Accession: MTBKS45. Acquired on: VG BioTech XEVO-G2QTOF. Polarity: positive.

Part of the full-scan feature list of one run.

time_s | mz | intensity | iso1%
676 | 399.307 | 5.9e2 | -
676 | 429.244 | 4.8e2 | -
676 | 187.126 | 3.0e2 | -
676 | 637.258 | 2.8e2 | -
676 | 591.259 | 5.9e2 | -
676 | 631.240 | 4.8e2 | -
676 | 287.163 | 6.4e2 | -
676 | 592.265 | 6.3e2 | -
676 | 637.281 | 2.8e2 | -
676 | 570.457 | 4.8e2 | -
676 | 217.107 | 3.7e2 | -
677 | 631.225 | 4.7e2 | -
677 | 115.087 | 3.3e2 | -
677 | 595.291 | 2.9e2 | -
677 | 558.109 | 6.0e2 | -
677 | 102.090 | 3.4e2 | -
677 | 355.288 | 3.2e2 | -
677 | 170.094 | 3.1e2 | -
677 | 289.145 | 4.9e2 | -
677 | 233.078 | 4.3e2 | -
677 | 482.408 | 5.8e2 | 31
677 | 537.165 | 5.4e2 | -
677 | 487.360 | 4.3e2 | 17
677 | 287.158 | 6.4e2 | -
677 | 270.278 | 3.6e2 | -
677 | 146.980 | 5.8e2 | -
677 | 659.227 | 5.0e2 | -
677 | 112.086 | 4.7e2 | -
677 | 355.281 | 3.7e2 | -
677 | 233.084 | 4.6e2 | -
678 | 559.089 | 6.7e2 | -
678 | 548.362 | 3.2e2 | -
678 | 438.381 | 3.1e2 | -
678 | 547.346 | 3.7e2 | -
678 | 723.456 | 4.5e2 | -
678 | 429.236 | 2.8e2 | -
678 | 536.160 | 6.6e2 | -
678 | 170.096 | 4.8e2 | -
678 | 371.257 | 6.8e2 | -
678 | 391.286 | 3.3e2 | -
678 | 547.367 | 6.2e2 | -
678 | 174.132 | 3.7e2 | -
678 | 504.335 | 3.7e2 | -
678 | 229.139 | 4.2e2 | -
679 | 503.340 | 6.1e2 | -
679 | 679.430 | 5.2e2 | -
679 | 377.325 | 2.7e2 | -
679 | 217.104 | 4.2e2 | -
679 | 679.452 | 3.4e2 | -
679 | 482.404 | 3.5e2 | -
679 | 536.176 | 3.3e2 | -
679 | 659.218 | 4.1e2 | -
679 | 187.126 | 3.2e2 | -
679 | 680.440 | 2.8e2 | -
679 | 245.113 | 6.4e2 | -
679 | 547.351 | 5.1e2 | -
679 | 262.181 | 3.8e2 | -
680 | 182.190 | 5.2e2 | -
680 | 547.361 | 6.7e2 | -
680 | 359.237 | 3.7e2 | -
680 | 399.312 | 3.2e2 | -
680 | 104.107 | 4.3e2 | -
680 | 282.279 | 3.6e2 | -
680 | 536.160 | 2.9e2 | -
680 | 459.296 | 2.8e2 | -
680 | 174.131 | 4.6e2 | -
680 | 429.239 | 3.9e2 | -
680 | 354.291 | 3.1e2 | -
680 | 767.491 | 3.0e2 | -
681 | 112.087 | 4.6e2 | 11
681 | 371.255 | 6.6e2 | -
681 | 233.076 | 4.0e2 | -
681 | 600.407 | 4.8e2 | -
681 | 429.241 | 4.1e2 | -
681 | 158.096 | 3.7e2 | -
681 | 679.437 | 6.3e2 | -
681 | 487.360 | 3.2e2 | -
681 | 621.266 | 3.0e2 | -
681 | 661.425 | 3.0e2 | -
681 | 170.102 | 3.0e2 | -
681 | 451.285 | 4.1e2 | -
681 | 182.193 | 4.0e2 | -
681 | 115.087 | 2.8e2 | -
682 | 649.439 | 3.3e2 | -
682 | 376.221 | 2.9e2 | -
682 | 467.283 | 2.8e2 | -
682 | 599.416 | 6.6e2 | -
682 | 229.141 | 5.6e2 | -
682 | 661.405 | 4.5e2 | -
682 | 233.081 | 4.3e2 | -
682 | 662.414 | 3.6e2 | -
682 | 693.463 | 2.8e2 | -
682 | 289.143 | 4.7e2 | -
682 | 104.106 | 4.3e2 | -
682 | 591.390 | 6.2e2 | -
682 | 231.100 | 4.9e2 | -
682 | 102.128 | 4.0e2 | -
682 | 635.423 | 3.7e2 | -
682 | 429.244 | 6.1e2 | 15
683 | 526.428 | 4.9e2 | -
683 | 605.401 | 4.6e2 | -
683 | 479.272 | 3.7e2 | -
683 | 174.125 | 3.6e2 | -
683 | 233.078 | 4.8e2 | -
683 | 561.379 | 3.6e2 | -
683 | 289.153 | 2.9e2 | -
683 | 158.094 | 2.8e2 | -
683 | 679.428 | 3.5e2 | -
683 | 723.462 | 3.2e2 | 56
683 | 517.347 | 4.2e2 | -
683 | 289.137 | 3.4e2 | -
683 | 503.328 | 5.8e2 | -
684 | 233.078 | 4.1e2 | -
684 | 371.255 | 6.0e2 | -
684 | 429.300 | 5.9e2 | -
684 | 355.282 | 3.0e2 | -
684 | 331.212 | 2.9e2 | -
684 | 271.185 | 5.7e2 | -
684 | 171.152 | 5.7e2 | -
684 | 591.389 | 5.3e2 | -
684 | 526.430 | 3.1e2 | -
684 | 591.407 | 2.8e2 | -
684 | 174.128 | 5.2e2 | -
684 | 635.417 | 3.3e2 | 29
685 | 217.103 | 4.4e2 | -
685 | 115.086 | 3.2e2 | -
685 | 385.273 | 5.0e2 | -
685 | 423.318 | 4.6e2 | -
685 | 443.332 | 2.9e2 | -
685 | 245.113 | 6.8e2 | -
685 | 229.144 | 4.9e2 | -
685 | 233.080 | 4.9e2 | -
685 | 415.279 | 5.6e2 | 24
685 | 215.123 | 4.8e2 | -
686 | 139.916 | 3.9e2 | -
686 | 385.268 | 3.4e2 | -
686 | 215.126 | 5.4e2 | -
686 | 289.139 | 5.3e2 | -
686 | 635.401 | 3.5e2 | -
686 | 158.094 | 3.3e2 | -
686 | 104.106 | 3.6e2 | -
686 | 182.191 | 5.4e2 | -
686 | 429.243 | 5.5e2 | -
686 | 679.431 | 3.2e2 | 34
686 | 289.144 | 5.5e2 | -
687 | 591.407 | 3.1e2 | -
687 | 661.406 | 5.4e2 | -
687 | 122.926 | 3.0e2 | -
687 | 279.092 | 6.3e2 | -
687 | 599.406 | 6.3e2 | -
687 | 229.141 | 6.0e2 | -
687 | 279.103 | 2.8e2 | -
687 | 139.913 | 2.8e2 | -
687 | 415.281 | 5.1e2 | 17
687 | 635.406 | 3.4e2 | -
688 | 479.281 | 4.6e2 | -
688 | 599.415 | 6.6e2 | -
688 | 215.125 | 5.8e2 | -
688 | 149.023 | 2.9e2 | -
688 | 249.206 | 3.5e2 | -
688 | 649.125 | 4.0e2 | -
688 | 233.078 | 5.8e2 | -
688 | 215.126 | 4.1e2 | -
688 | 423.293 | 2.7e2 | -
689 | 429.239 | 6.2e2 | -
689 | 280.094 | 3.3e2 | -
689 | 423.310 | 4.9e2 | -
689 | 217.106 | 4.4e2 | -
689 | 371.255 | 4.2e2 | -
689 | 182.191 | 4.8e2 | -
689 | 104.107 | 4.8e2 | -
689 | 139.916 | 3.5e2 | -
689 | 279.087 | 3.7e2 | -
689 | 130.159 | 3.5e2 | -
689 | 424.304 | 3.9e2 | -
690 | 423.306 | 5.8e2 | -
690 | 231.100 | 3.6e2 | -
690 | 174.128 | 6.5e2 | 21
690 | 171.146 | 3.8e2 | -
690 | 112.086 | 5.3e2 | -
690 | 102.128 | 3.7e2 | -
690 | 289.144 | 4.8e2 | -
690 | 415.289 | 3.2e2 | -
690 | 229.143 | 3.4e2 | -
690 | 591.379 | 3.1e2 | -
690 | 354.285 | 2.9e2 | -
690 | 429.235 | 2.9e2 | -
690 | 170.097 | 4.7e2 | -
690 | 679.442 | 3.5e2 | -
691 | 215.125 | 4.5e2 | -
691 | 630.274 | 5.2e2 | -
691 | 689.237 | 3.6e2 | -
691 | 694.236 | 3.2e2 | -
691 | 273.176 | 3.7e2 | -
691 | 638.287 | 2.7e2 | -
692 | 667.268 | 3.7e2 | -
692 | 611.306 | 3.0e2 | -
692 | 1229.574 | 3.0e2 | 93
692 | 694.247 | 3.1e2 | -
692 | 1255.524 | 3.0e2 | -
692 | 621.266 | 6.5e2 | -
692 | 1283.527 | 3.7e2 | 62
692 | 637.260 | 3.6e2 | -
692 | 1296.529 | 3.1e2 | 76
692 | 1299.520 | 5.6e2 | 42
692 | 673.284 | 4.5e2 | -
692 | 1212.573 | 3.6e2 | -
692 | 1235.547 | 3.2e2 | 73
692 | 621.283 | 4.8e2 | -
692 | 624.290 | 4.4e2 | -
692 | 657.291 | 4.4e2 | -
692 | 695.288 | 4.0e2 | -
692 | 338.336 | 3.7e2 | -
692 | 701.280 | 3.5e2 | -
692 | 696.276 | 3.1e2 | -
692 | 279.097 | 4.7e2 | -
692 | 1229.586 | 4.4e2 | -
692 | 689.280 | 3.0e2 | -
692 | 621.274 | 6.2e2 | -
692 | 671.272 | 6.0e2 | 46
692 | 274.135 | 5.7e2 | -
692 | 605.273 | 5.7e2 | -
692 | 1295.518 | 3.7e2 | -
692 | 338.345 | 3.1e2 | -
692 | 648.240 | 3.3e2 | -
692 | 547.370 | 2.9e2 | -
692 | 245.122 | 2.9e2 | -
693 | 104.104 | 2.8e2 | -
693 | 187.126 | 3.1e2 | -
693 | 174.132 | 3.0e2 | -
693 | 623.297 | 4.5e2 | -
693 | 503.345 | 3.2e2 | -
693 | 547.353 | 2.7e2 | -
693 | 338.339 | 4.9e2 | -
693 | 274.638 | 3.1e2 | -
693 | 273.165 | 5.5e2 | -
693 | 245.117 | 5.2e2 | -
693 | 289.145 | 5.0e2 | 24
693 | 271.187 | 4.0e2 | 26
693 | 689.233 | 4.0e2 | -
693 | 249.206 | 2.8e2 | -
693 | 459.314 | 2.7e2 | -
694 | 130.157 | 2.8e2 | -
694 | 415.287 | 3.6e2 | -
694 | 271.190 | 6.2e2 | -
694 | 273.170 | 6.0e2 | -
694 | 429.242 | 4.4e2 | -
694 | 503.334 | 3.0e2 | -
694 | 651.292 | 2.9e2 | -
694 | 245.114 | 6.5e2 | -
694 | 635.411 | 3.0e2 | -
694 | 233.077 | 4.4e2 | -
695 | 245.119 | 6.8e2 | -
695 | 629.272 | 6.5e2 | -
695 | 429.238 | 5.7e2 | -
695 | 122.924 | 3.8e2 | -
695 | 139.913 | 2.9e2 | -
695 | 171.150 | 4.9e2 | -
695 | 371.258 | 2.8e2 | -
696 | 231.100 | 4.8e2 | -
696 | 215.125 | 4.4e2 | -
696 | 104.107 | 5.6e2 | -
696 | 338.338 | 3.2e2 | -
696 | 449.194 | 4.9e2 | -
696 | 249.207 | 3.5e2 | -
696 | 112.083 | 3.6e2 | -
696 | 115.087 | 3.4e2 | -
697 | 102.127 | 3.2e2 | -
697 | 422.300 | 2.9e2 | -
697 | 229.141 | 5.2e2 | -
697 | 591.384 | 3.3e2 | -
697 | 371.259 | 3.0e2 | -
697 | 234.016 | 3.8e2 | -
697 | 187.126 | 3.3e2 | -
697 | 112.087 | 5.7e2 | -
698 | 182.188 | 4.9e2 | -
698 | 234.021 | 3.2e2 | -
698 | 430.247 | 3.1e2 | -
698 | 174.128 | 5.7e2 | -
698 | 174.125 | 3.2e2 | -
698 | 375.215 | 6.2e2 | -
698 | 273.165 | 5.8e2 | -
698 | 609.294 | 3.4e2 | -
698 | 170.097 | 5.4e2 | -
699 | 206.888 | 2.8e2 | -
699 | 249.210 | 3.9e2 | -
699 | 215.125 | 4.3e2 | -
699 | 547.353 | 3.0e2 | -
699 | 422.302 | 2.9e2 | -
699 | 182.191 | 4.4e2 | -
699 | 376.218 | 2.8e2 | -
699 | 233.079 | 5.8e2 | -
699 | 415.279 | 2.8e2 | -
700 | 271.978 | 3.2e2 | -
700 | 289.138 | 4.0e2 | -
700 | 234.018 | 5.0e2 | -
700 | 149.026 | 4.5e2 | -
700 | 170.095 | 3.5e2 | -
701 | 217.107 | 2.8e2 | -
701 | 273.165 | 6.6e2 | -
701 | 139.915 | 2.9e2 | -
701 | 249.208 | 4.3e2 | -
701 | 130.158 | 3.7e2 | -
701 | 415.272 | 3.9e2 | -
701 | 150.026 | 3.4e2 | -
701 | 271.974 | 4.0e2 | -
701 | 820.505 | 3.4e2 | -
701 | 432.239 | 4.2e2 | -
701 | 229.139 | 3.4e2 | -
702 | 422.320 | 6.7e2 | -
702 | 393.284 | 4.1e2 | -
702 | 249.204 | 3.3e2 | -
702 | 415.267 | 3.0e2 | -
702 | 415.282 | 3.6e2 | -
702 | 338.340 | 3.2e2 | -
702 | 422.325 | 5.4e2 | -
702 | 215.124 | 4.5e2 | -
702 | 820.518 | 4.5e2 | -
702 | 459.308 | 3.2e2 | -
703 | 139.914 | 3.0e2 | -
703 | 547.360 | 3.2e2 | -
703 | 231.098 | 3.2e2 | -
703 | 279.097 | 5.7e2 | -
703 | 234.022 | 4.6e2 | -
703 | 354.285 | 2.8e2 | -
703 | 402.365 | 4.1e2 | -
703 | 233.079 | 5.3e2 | -
703 | 279.163 | 3.6e2 | -
704 | 257.138 | 2.8e2 | -
704 | 289.143 | 5.1e2 | 17
704 | 608.300 | 3.2e2 | -
704 | 233.081 | 4.3e2 | -
704 | 402.352 | 3.2e2 | -
704 | 112.084 | 3.1e2 | -
704 | 783.587 | 3.1e2 | -
704 | 129.054 | 3.5e2 | -
704 | 102.127 | 3.2e2 | -
704 | 431.230 | 5.4e2 | -
704 | 234.017 | 4.9e2 | -
704 | 259.190 | 4.4e2 | -
704 | 372.317 | 4.0e2 | -
704 | 402.360 | 3.8e2 | -
704 | 215.128 | 3.3e2 | -
705 | 174.129 | 6.4e2 | -
705 | 158.095 | 3.1e2 | -
705 | 422.303 | 2.8e2 | -
705 | 279.094 | 6.5e2 | -
705 | 271.975 | 3.3e2 | -
705 | 394.298 | 3.3e2 | -
705 | 149.026 | 5.6e2 | -
705 | 215.123 | 4.1e2 | -
705 | 234.021 | 4.1e2 | -
705 | 371.323 | 5.6e2 | -
705 | 289.140 | 5.5e2 | -
706 | 231.101 | 4.9e2 | -
706 | 229.143 | 4.2e2 | -
706 | 112.087 | 4.0e2 | -
706 | 196.063 | 3.4e2 | -
706 | 207.158 | 2.9e2 | -
706 | 104.107 | 4.0e2 | -
706 | 174.130 | 4.5e2 | -
706 | 430.246 | 6.2e2 | -
706 | 130.159 | 2.9e2 | -
706 | 459.305 | 2.8e2 | -
706 | 171.155 | 2.9e2 | -
707 | 765.515 | 6.5e2 | -
707 | 115.087 | 2.8e2 | -
707 | 720.388 | 3.0e2 | -
707 | 591.388 | 2.9e2 | -
707 | 368.302 | 4.8e2 | -
707 | 788.477 | 3.2e2 | -
707 | 779.536 | 3.4e2 | -
707 | 354.282 | 2.8e2 | -
707 | 778.563 | 3.8e2 | -
707 | 215.131 | 3.1e2 | -
707 | 761.410 | 2.8e2 | -
707 | 778.544 | 6.7e2 | 51
707 | 738.480 | 3.2e2 | -
707 | 171.148 | 4.3e2 | -
707 | 741.348 | 3.9e2 | 64
707 | 770.497 | 4.6e2 | -
707 | 585.441 | 4.5e2 | -
707 | 249.206 | 4.5e2 | -
707 | 741.338 | 4.1e2 | -
707 | 765.514 | 3.7e2 | 71
707 | 289.138 | 3.1e2 | -
708 | 585.458 | 6.0e2 | -
708 | 174.126 | 4.0e2 | -
708 | 586.454 | 3.1e2 | -
708 | 770.476 | 3.0e2 | -
708 | 760.411 | 5.5e2 | -
708 | 720.377 | 3.5e2 | -
708 | 769.475 | 6.0e2 | -
708 | 393.300 | 3.9e2 | -
709 | 234.015 | 3.7e2 | -
709 | 391.294 | 2.8e2 | -
709 | 368.295 | 3.4e2 | -
709 | 158.094 | 2.7e2 | -
709 | 174.127 | 5.3e2 | -
709 | 234.019 | 5.6e2 | -
